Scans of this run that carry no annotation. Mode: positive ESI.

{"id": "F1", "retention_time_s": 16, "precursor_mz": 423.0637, "mass_to_charge": [185.0421, 186.0449, 203.0520, 204.0572, 305.1254, 365.1046, 366.1085, 367.1133], "I": [25, 2, 61, 3, 2, 100, 15, 1]}

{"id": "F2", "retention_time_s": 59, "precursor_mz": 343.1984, "mass_to_charge": [70.0661, 119.0497, 127.0863, 136.0763, 137.0778, 155.0827, 162.0492, 183.1488, 188.0721, 240.1705], "I": [10, 20, 50, 100, 7, 31, 5, 9, 11, 5]}

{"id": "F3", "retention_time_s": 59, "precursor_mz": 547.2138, "mass_to_charge": [136.0760, 144.0795, 146.0604, 159.0915, 188.0709, 189.0743, 204.0755, 205.0972, 206.0992, 345.1460], "I": [3, 2, 11, 5, 100, 13, 4, 33, 4, 2]}

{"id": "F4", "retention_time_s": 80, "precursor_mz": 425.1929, "mass_to_charge": [152.0717, 178.0873, 196.0982, 214.1086, 232.1200, 263.1396, 345.1461, 389.1689, 390.1764, 407.1833], "I": [8, 6, 21, 44, 21, 23, 6, 100, 27, 12]}

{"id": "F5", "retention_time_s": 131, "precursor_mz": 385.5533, "mass_to_charge": [70.0662, 110.0719, 129.1009, 130.0529, 155.0948, 183.1506, 231.1238, 235.1210, 266.1284, 330.1939], "I": [16, 100, 18, 21, 10, 18, 31, 21, 8, 12]}

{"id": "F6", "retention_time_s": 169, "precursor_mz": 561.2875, "mass_to_charge": [70.0640, 127.0860, 155.0816, 397.2012, 474.2401, 474.7347, 475.2445, 523.7682, 532.7747, 561.2870], "I": [21, 100, 81, 15, 23, 16, 15, 13, 18, 18]}

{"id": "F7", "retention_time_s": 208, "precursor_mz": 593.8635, "mass_to_charge": [86.0971, 129.1028, 131.1166, 226.1549, 242.1507, 279.1340, 280.1371, 536.3558, 554.3689, 593.8614], "I": [16, 34, 24, 19, 24, 100, 21, 14, 17, 16]}

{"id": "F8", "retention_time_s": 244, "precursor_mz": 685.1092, "mass_to_charge": [120.0807, 121.0846, 129.1017, 175.1084, 191.1185, 192.1187, 219.1130, 237.1328, 288.0829, 308.1715], "I": [100, 10, 5, 7, 31, 4, 12, 4, 5, 4]}

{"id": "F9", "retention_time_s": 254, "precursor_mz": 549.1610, "mass_to_charge": [110.0704, 120.0824, 121.0859, 129.1004, 136.0762, 191.1158, 226.1580, 271.0604, 272.0643, 273.0680], "I": [2, 24, 3, 7, 3, 2, 3, 100, 13, 2]}

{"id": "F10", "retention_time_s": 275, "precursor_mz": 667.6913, "mass_to_charge": [120.0853, 129.1001, 183.1510, 245.1280, 326.2084, 473.2752, 540.0070, 608.7850, 622.0295, 623.0312], "I": [4, 5, 4, 3, 5, 12, 5, 3, 100, 12]}

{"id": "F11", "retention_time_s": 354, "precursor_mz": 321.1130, "mass_to_charge": [115.0538, 135.0439, 149.0602, 159.0418, 171.0451, 173.0611, 201.0547, 202.0583, 274.1446, 275.1476], "I": [14, 73, 10, 11, 17, 18, 100, 15, 43, 11]}

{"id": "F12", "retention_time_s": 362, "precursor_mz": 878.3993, "mass_to_charge": [308.1265, 309.1296, 310.1318, 326.1369, 327.1400, 456.6905, 593.2623, 594.2656], "I": [100, 19, 2, 11, 2, 1, 3, 1]}

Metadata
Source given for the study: food metagenome
Mass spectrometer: maXis
Preparation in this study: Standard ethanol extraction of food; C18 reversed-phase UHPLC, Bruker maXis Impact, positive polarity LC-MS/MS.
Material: Bagel
Extract: ethanol
Method: C18 RP-UHPLC, maXis Impact, positive LC-MS/MS
Data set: GFOP - Food - Plate13 complex
Tags: Global FoodOmics, GFOP, food, complex foods, metabolome, microbiome
